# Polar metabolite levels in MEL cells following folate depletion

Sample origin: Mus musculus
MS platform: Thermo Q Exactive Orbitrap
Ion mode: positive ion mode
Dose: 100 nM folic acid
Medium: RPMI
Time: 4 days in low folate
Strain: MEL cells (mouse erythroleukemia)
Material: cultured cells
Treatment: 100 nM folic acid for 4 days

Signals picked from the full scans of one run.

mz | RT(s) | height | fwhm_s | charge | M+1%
348.326 | 183 | 7.9e4 | 35 | - | -
246.170 | 183 | 6.6e4 | 13 | - | -
159.169 | 183 | 6.3e4 | 103 | - | -
167.093 | 185 | 5.5e5 | 12 | - | -
178.123 | 185 | 4.1e5 | 108 | - | -
275.106 | 185 | 1.4e5 | 13 | - | -
174.055 | 185 | 1.2e5 | 18 | - | -
240.143 | 185 | 1.1e5 | 63 | - | -
176.038 | 185 | 9.6e4 | 10 | - | -
125.082 | 185 | 8.3e4 | 21 | - | -
143.040 | 185 | 7.0e4 | 113 | - | -
790.621 | 185 | 5.9e4 | 6 | - | -
262.165 | 185 | 5.8e4 | 6 | - | -
172.097 | 185 | 5.6e4 | 6 | - | -
160.181 | 185 | 5.6e4 | 6 | - | -
200.128 | 185 | 5.6e4 | 23 | - | -
450.227 | 185 | 5.3e4 | 15 | - | -
82.014 | 185 | 5.0e4 | 16 | - | -
312.228 | 185 | 4.9e4 | 6 | - | -
128.953 | 186 | 4.5e5 | 159 | - | -
144.927 | 186 | 1.9e5 | 130 | - | -
125.107 | 186 | 7.3e4 | 13 | - | -
340.268 | 186 | 7.3e4 | 10 | - | -
107.070 | 186 | 5.9e4 | 9 | - | -
198.185 | 186 | 5.5e4 | 6 | - | -
246.134 | 186 | 5.5e4 | 13 | - | -
223.117 | 188 | 2.6e5 | 13 | - | -
83.060 | 188 | 1.4e5 | 31 | - | -
311.269 | 188 | 1.0e5 | 35 | - | -
124.097 | 188 | 9.2e4 | 7 | - | -
252.109 | 188 | 8.8e4 | 14 | - | -
207.124 | 188 | 8.2e4 | 10 | - | -
738.506 | 188 | 7.4e4 | 10 | - | -
90.055 | 188 | 7.1e4 | 9 | - | -
730.572 | 188 | 6.8e4 | 15 | - | -
731.605 | 188 | 4.9e4 | 7 | - | -
233.186 | 189 | 3.2e5 | 25 | - | -
245.099 | 189 | 2.0e5 | 15 | - | -
112.087 | 189 | 6.0e4 | 9 | - | -
136.022 | 189 | 5.5e4 | 10 | - | -
281.295 | 191 | 9.4e4 | 54 | - | -
148.025 | 191 | 8.2e4 | 59 | - | -
790.535 | 191 | 6.3e4 | 12 | - | -
163.133 | 191 | 6.2e4 | 15 | - | -
199.049 | 191 | 6.1e4 | 13 | - | -
760.617 | 191 | 5.9e4 | 7 | - | -
152.071 | 191 | 5.7e4 | 7 | - | -
110.071 | 191 | 5.5e4 | 12 | - | -
850.783 | 191 | 5.1e4 | 12 | - | -
253.128 | 191 | 7.0e4 | 21 | - | -
148.097 | 192 | 3.9e5 | 18 | - | -
170.118 | 192 | 2.7e5 | 28 | - | -
319.128 | 192 | 2.2e5 | 15 | 1 | 17
188.128 | 192 | 1.7e5 | 29 | - | -
203.139 | 192 | 1.3e5 | 31 | - | -
171.185 | 192 | 9.6e4 | 72 | - | -
211.169 | 192 | 6.8e4 | 21 | - | -
354.285 | 192 | 5.1e4 | 15 | - | -
266.091 | 192 | 4.8e4 | 4 | - | -
161.092 | 194 | 3.4e5 | 19 | - | -
144.066 | 194 | 1.6e5 | 25 | - | -
399.027 | 194 | 5.1e4 | 13 | - | -
164.067 | 195 | 2.2e5 | 22 | - | -
270.154 | 195 | 1.1e5 | 18 | - | -
228.123 | 195 | 7.1e4 | 91 | - | -
261.217 | 195 | 5.1e4 | 16 | - | -
733.591 | 195 | 5.1e4 | 6 | - | -
359.204 | 195 | 4.8e4 | 7 | - | -
161.050 | 197 | 8.9e4 | 16 | - | -
298.186 | 197 | 5.8e4 | 29 | - | -
148.043 | 198 | 2.5e5 | 21 | - | -
196.154 | 198 | 6.4e4 | 15 | - | -
141.051 | 200 | 2.0e5 | 15 | - | -
157.028 | 200 | 1.4e5 | 13 | - | -
176.038 | 200 | 7.0e4 | 19 | - | -
159.061 | 200 | 5.8e4 | 10 | - | -
128.071 | 200 | 4.9e4 | 16 | - | -
182.077 | 201 | 3.5e5 | 13 | - | -
198.055 | 201 | 1.1e5 | 10 | - | -
179.061 | 201 | 7.8e4 | 10 | - | -
200.088 | 201 | 6.9e4 | 7 | - | -
119.081 | 201 | 6.1e4 | 10 | - | -
172.097 | 201 | 5.7e4 | 9 | - | -
142.086 | 201 | 5.1e4 | 18 | - | -
284.170 | 201 | 4.9e4 | 18 | - | -
142.620 | 202 | 1.7e5 | 24 | - | -
139.018 | 202 | 1.5e5 | 26 | - | -
284.233 | 202 | 1.1e5 | 31 | - | -
259.129 | 202 | 8.7e4 | 16 | - | -
147.076 | 204 | 3.8e5 | 22 | - | -
140.082 | 204 | 1.1e5 | 4 | - | -
184.133 | 204 | 6.0e4 | 34 | - | -
648.462 | 204 | 5.3e4 | 15 | - | -
180.044 | 205 | 9.0e4 | 19 | - | -
263.139 | 205 | 5.2e4 | 25 | - | -
228.232 | 208 | 2.4e5 | 46 | - | -
300.092 | 208 | 6.4e4 | 7 | - | -
155.118 | 208 | 5.4e4 | 35 | - | -
78.956 | 208 | 5.1e4 | 18 | - | -
185.092 | 210 | 4.6e5 | 19 | 1 | 10
210.079 | 210 | 7.5e4 | 24 | - | -
190.126 | 210 | 7.1e4 | 32 | - | -
769.554 | 210 | 6.4e4 | 7 | - | -
781.556 | 210 | 6.2e4 | 9 | - | -
614.483 | 210 | 6.1e4 | 12 | - | -
775.602 | 210 | 6.0e4 | 19 | - | -
785.651 | 210 | 5.9e4 | 10 | - | -
720.551 | 210 | 5.8e4 | 13 | - | -
716.557 | 210 | 5.3e4 | 12 | - | -
292.175 | 210 | 5.3e4 | 22 | - | -
742.573 | 210 | 4.9e4 | 6 | - | -
212.149 | 211 | 7.3e4 | 22 | - | -
200.128 | 211 | 5.7e4 | 13 | - | -
317.113 | 213 | 9.6e4 | 19 | - | -
233.149 | 213 | 6.9e4 | 40 | - | -
163.133 | 213 | 5.7e4 | 15 | - | -
137.046 | 214 | 6.0e5 | 19 | - | -
100.039 | 214 | 2.5e5 | 16 | - | -
297.058 | 214 | 2.1e5 | 300 | 1 | 5
173.038 | 214 | 1.5e5 | 23 | - | -
328.161 | 214 | 1.1e5 | 16 | - | -
255.137 | 214 | 7.6e4 | 13 | - | -
260.185 | 214 | 4.9e4 | 12 | - | -
399.127 | 215 | 5.8e4 | 19 | - | -
145.097 | 216 | 1.9e5 | 16 | - | -
166.097 | 216 | 1.2e5 | 86 | - | -
127.087 | 216 | 1.0e5 | 100 | - | -
287.233 | 216 | 5.0e4 | 34 | - | -
296.045 | 216 | 4.9e4 | 7 | - | -
124.087 | 217 | 5.9e5 | 73 | - | -
377.145 | 217 | 4.9e5 | 22 | 1 | 21
85.076 | 217 | 3.7e5 | 6 | - | -
681.482 | 217 | 5.7e4 | 22 | - | -
716.557 | 217 | 5.0e4 | 6 | - | -
113.071 | 219 | 5.7e5 | 15 | - | -
229.154 | 219 | 3.6e5 | 35 | - | -
283.103 | 219 | 3.1e5 | 19 | - | -
273.045 | 219 | 1.8e5 | 15 | - | -
113.034 | 219 | 1.6e5 | 13 | - | -
233.157 | 219 | 1.3e5 | 25 | - | -
119.126 | 219 | 9.3e4 | 16 | - | -
254.160 | 219 | 7.5e4 | 31 | - | -
394.134 | 219 | 7.0e4 | 34 | - | -
248.237 | 219 | 7.0e4 | 19 | - | -
250.051 | 219 | 5.9e4 | 31 | - | -
370.222 | 219 | 5.4e4 | 6 | - | -
345.212 | 219 | 5.2e4 | 4 | - | -
344.181 | 219 | 5.1e4 | 26 | - | -
193.159 | 219 | 5.1e4 | 6 | - | -
272.078 | 220 | 1.4e5 | 22 | - | -
171.078 | 220 | 9.5e4 | 16 | - | -
134.060 | 220 | 8.7e4 | 15 | - | -
355.116 | 220 | 8.3e4 | 82 | - | -
752.556 | 220 | 5.4e4 | 6 | - | -
128.071 | 220 | 5.4e4 | 6 | - | -
236.164 | 220 | 5.2e4 | 13 | - | -
121.040 | 222 | 1.0e5 | 22 | - | -
187.126 | 222 | 5.2e4 | 10 | - | -
139.050 | 223 | 1.9e5 | 25 | - | -
312.130 | 223 | 1.4e5 | 16 | - | -
165.114 | 223 | 8.4e4 | 154 | - | -
273.070 | 223 | 5.1e4 | 21 | - | -
209.102 | 225 | 9.5e4 | 37 | - | -
155.081 | 225 | 8.9e4 | 23 | - | -
148.025 | 225 | 7.9e4 | 182 | - | -
769.591 | 225 | 7.1e4 | 22 | - | -
129.102 | 225 | 6.8e4 | 98 | - | -
811.603 | 225 | 5.5e4 | 7 | - | -
242.175 | 226 | 5.6e4 | 12 | - | -
82.014 | 226 | 4.9e4 | 22 | - | -
170.077 | 227 | 1.5e5 | 6 | - | -
116.071 | 227 | 1.4e5 | 23 | - | -
304.259 | 227 | 1.2e5 | 41 | - | -
243.206 | 227 | 9.9e4 | 51 | - | -
167.082 | 227 | 8.6e4 | 19 | - | -
302.196 | 227 | 5.1e4 | 10 | - | -
150.055 | 229 | 5.4e5 | 16 | - | -
241.093 | 229 | 5.4e5 | 15 | 1 | 10
124.039 | 229 | 1.4e5 | 23 | - | -
130.059 | 229 | 1.2e5 | 23 | - | -
416.050 | 229 | 8.8e4 | 142 | - | -
257.153 | 229 | 5.7e4 | 21 | - | -
383.217 | 229 | 5.5e4 | 4 | - | -
155.118 | 229 | 5.4e4 | 32 | - | -
272.138 | 229 | 5.0e4 | 15 | - | -
151.116 | 230 | 7.3e4 | 16 | - | -
275.233 | 230 | 5.6e4 | 54 | - | -
719.540 | 230 | 5.6e4 | 13 | - | -
148.097 | 230 | 5.1e4 | 21 | - | -
164.092 | 232 | 9.4e4 | 18 | - | -
112.076 | 232 | 6.4e4 | 29 | - | -
796.619 | 232 | 6.1e4 | 15 | - | -
146.081 | 232 | 5.7e4 | 15 | - | -
238.093 | 233 | 1.5e5 | 19 | - | -
211.169 | 235 | 6.7e4 | 32 | - | -
262.201 | 236 | 7.6e4 | 21 | - | -
172.097 | 236 | 5.8e4 | 12 | - | -
269.161 | 236 | 5.4e4 | 25 | - | -
209.154 | 236 | 5.0e4 | 28 | - | -
157.170 | 238 | 2.0e5 | 75 | - | -
